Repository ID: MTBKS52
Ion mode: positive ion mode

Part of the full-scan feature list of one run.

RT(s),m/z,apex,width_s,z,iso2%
1074,425.776,3.4e1,3,-,-
1075,112.017,5.5e1,6,-,-
1075,299.898,4.7e1,4,-,-
1075,126.965,3.5e1,6,-,-
1075,140.957,3.4e1,9,-,-
1075,420.779,3.2e1,3,-,-
1075,408.786,6.2e1,3,-,-
1075,263.866,3.9e1,6,-,-
1075,260.874,3.3e1,4,-,-
1075,256.883,3.1e1,4,-,-
1075,153.955,3.1e1,6,-,-
1075,151.950,2.4e1,4,-,-
1076,287.886,6.3e1,6,-,-
1076,217.862,2.5e1,4,-,-
1076,163.994,2.0e1,4,-,-
1076,109.019,1.7e1,6,-,-
1076,156.967,5.2e1,5,-,-
1076,144.979,4.5e1,4,-,-
1076,110.519,3.4e1,12,-,-
1077,414.749,6.4e1,3,-,-
1077,180.992,1.2e1,9,-,-
1077,171.992,6.1e1,11,-,-
1077,185.959,4.8e1,6,-,-
1077,146.975,3.8e1,6,-,-
1077,133.970,2.5e1,11,-,-
1077,195.918,1.4e1,4,-,-
1078,129.951,1.8e1,5,-,-
1078,173.948,1.7e1,4,-,-
1078,492.759,1.1e1,3,-,-
1078,210.924,6.0e1,8,-,-
1078,635.661,1.6e1,5,-,-
1078,148.470,1.4e1,4,-,-
1078,623.627,1.0e1,6,-,-
1079,338.841,6.1e1,14,-,-
1079,145.934,4.8e1,7,-,-
1079,127.454,2.3e1,9,-,-
1079,206.433,2.1e1,6,-,-
1079,138.960,1.3e1,3,-,-
1079,525.703,1.0e1,7,-,-
1079,305.868,6.0e1,6,-,-
1079,174.452,1.0e1,4,-,-
1079,469.750,9.1e0,5,-,-
1080,414.742,5.6e1,10,-,-
1080,338.847,5.3e1,5,-,-
1080,117.935,3.0e1,7,-,-
1080,125.469,2.7e1,9,-,-
1080,236.944,2.4e1,6,-,-
1080,490.728,2.2e1,6,-,-
1080,165.447,5.8e1,12,-,-
1080,131.970,2.5e1,12,-,-
1080,109.021,1.2e1,6,-,-
1081,169.979,3.5e1,8,-,-
1081,387.819,1.7e1,6,-,-
1081,475.755,1.6e1,4,-,-
1081,484.777,1.3e1,5,-,-
1081,105.964,9.2e0,5,-,-
1082,565.682,8.1e0,3,-,-
1082,310.844,5.6e1,9,-,-
1082,531.665,9.1e0,4,-,-
1083,142.960,6.3e1,15,-,-
1083,415.748,2.2e1,5,-,-
1083,562.655,1.9e1,5,-,-
1083,652.618,1.4e1,4,-,-
1083,174.456,1.1e1,4,-,-
1083,456.749,1.8e1,6,-,-
1083,607.641,1.6e1,4,-,-
1083,327.839,8.1e0,4,-,-
1084,259.882,2.8e1,5,-,-
1084,262.853,1.9e1,3,-,-
1084,151.950,1.5e1,6,-,-
1084,277.873,1.2e1,5,-,-
1085,414.749,6.1e1,8,-,-
1085,171.991,3.8e1,7,-,-
1085,408.785,2.9e1,3,-,-
1085,137.991,9.8e0,4,-,-
1085,303.883,3.0e1,5,-,-
1085,149.956,2.5e1,6,-,-
1085,260.864,1.9e1,3,-,-
1086,503.744,1.3e1,3,-,-
1086,412.756,1.9e1,3,-,-
1086,513.699,8.1e0,5,-,-
1087,415.745,2.2e1,2,-,-
1087,108.960,1.1e1,7,-,-
1087,143.959,4.2e1,13,-,-
1087,153.936,1.9e1,3,-,-
1087,103.954,1.3e1,10,-,-
1087,294.837,1.0e1,4,-,-
1088,139.964,6.2e1,16,-,-
1088,140.954,2.1e1,6,-,-
1088,361.799,1.0e1,5,-,-
1088,257.878,9.1e0,7,-,-
1088,364.793,8.5e0,3,-,-
1088,134.475,1.0e1,4,-,-
1089,287.887,5.0e1,3,-,-
1089,184.985,1.7e1,4,-,-
1089,311.855,1.5e1,3,-,-
1089,187.957,1.3e1,8,-,-
1089,185.958,1.2e1,5,-,-
1090,234.947,5.0e1,8,-,-
1090,144.933,1.9e1,11,-,-
1090,127.960,1.0e1,2,-,-
1090,176.972,8.8e0,6,-,-
1090,115.966,4.7e1,4,-,-
1090,263.866,3.2e1,13,-,-
1090,304.888,2.1e1,5,-,-
1090,131.931,1.5e1,3,-,-
1091,275.889,2.4e1,4,-,-
1091,406.777,1.3e1,4,-,-
1091,338.844,4.2e1,3,-,-
1091,184.976,1.8e1,3,-,-
1091,309.841,1.4e1,3,-,-
1091,137.966,1.2e1,4,-,-
1092,126.965,1.6e1,8,-,-
1092,105.961,9.1e0,4,-,-
1092,112.961,3.4e1,7,-,-
1092,410.771,1.8e1,4,-,-
1092,223.906,1.3e1,5,-,-
1093,318.793,1.2e1,7,-,-
1093,125.968,1.1e1,6,-,-
1093,185.921,9.5e0,5,-,-
1094,210.920,1.7e1,6,-,-
1094,305.870,1.3e1,5,-,-
1094,191.924,8.1e0,5,-,-
1094,369.747,8.1e0,5,-,-
1094,414.740,3.4e1,4,-,-
1094,163.944,1.1e1,3,-,-
1095,244.863,1.5e1,4,-,-
1095,103.957,9.1e0,4,-,-
1095,117.937,2.7e1,10,-,-
1095,100.509,1.3e1,5,-,-
1096,311.856,1.3e1,5,-,-
1096,112.955,3.2e1,5,-,-
1096,111.013,1.8e1,8,-,-
1097,131.928,8.1e0,4,-,-
1099,310.848,2.5e1,10,-,-
1099,135.945,1.5e1,7,-,-
1099,142.959,4.7e1,7,-,-
1100,100.931,1.1e1,6,-,-
1100,100.506,9.1e0,4,-,-
1101,139.964,4.3e1,10,-,-
1101,110.016,1.7e1,6,-,-
1101,105.961,8.9e0,3,-,-
1101,241.882,1.9e1,5,-,-
1102,143.956,3.5e1,5,-,-
1102,414.736,2.3e1,3,-,-
1102,146.933,1.9e1,6,-,-
1102,128.949,6.1e1,3,-,-
1102,304.886,1.4e1,5,-,-
1103,293.844,2.6e1,4,-,-
1103,158.004,8.4e0,9,-,-
1103,235.873,1.1e1,4,-,-
1104,125.968,8.1e0,3,-,-
1104,338.837,2.9e1,3,-,-
1104,111.016,1.1e1,4,-,-
1105,111.021,1.0e1,6,-,-
1105,445.730,8.1e0,3,-,-
1106,114.969,2.9e1,6,-,-
1106,100.510,1.0e1,2,-,-
1106,135.939,1.0e1,5,-,-
1106,115.966,2.3e1,6,-,-
1107,210.924,1.3e1,6,-,-
1107,236.945,1.1e1,12,-,-
1107,217.862,8.1e0,5,-,-
1108,142.961,4.1e1,18,-,-
1108,154.965,1.4e1,4,-,-
1108,338.847,2.4e1,5,-,-
1108,110.017,1.0e1,3,-,-
1109,101.963,8.1e0,6,-,-
1109,408.789,1.6e1,5,-,-
1110,263.860,2.0e1,5,-,-
1110,263.863,2.2e1,7,-,-
1110,111.970,1.7e1,4,-,-
1111,363.787,8.1e0,6,-,-
1112,146.937,2.1e1,6,-,-
1113,163.939,9.1e0,5,-,-
1113,186.957,4.0e1,8,-,-
1114,159.965,2.7e1,5,-,-
1115,115.969,1.6e1,4,-,-
1115,126.956,8.1e0,6,-,-
1116,140.952,1.1e1,7,-,-
1117,139.962,3.2e1,15,-,-
1117,112.956,1.1e1,4,-,-
1117,263.860,2.3e1,2,-,-
1118,114.967,2.4e1,3,-,-
1118,111.966,1.0e1,5,-,-
1118,186.954,4.1e1,8,-,-
1119,143.958,3.3e1,6,-,-
1119,275.880,9.2e0,4,-,-
1120,258.880,4.1e1,4,-,-
1120,135.947,2.3e1,9,-,-
1120,193.917,2.9e1,6,-,-
1121,241.882,1.5e1,3,-,-
1121,186.955,3.0e1,6,-,-
1122,112.955,1.2e1,6,-,-
1123,145.931,4.1e1,18,-,-
1123,111.971,8.1e0,3,-,-
1124,258.887,3.8e1,7,-,-
1124,142.962,2.9e1,7,-,-
1124,114.968,1.7e1,5,-,-
1126,310.842,8.1e0,4,-,-
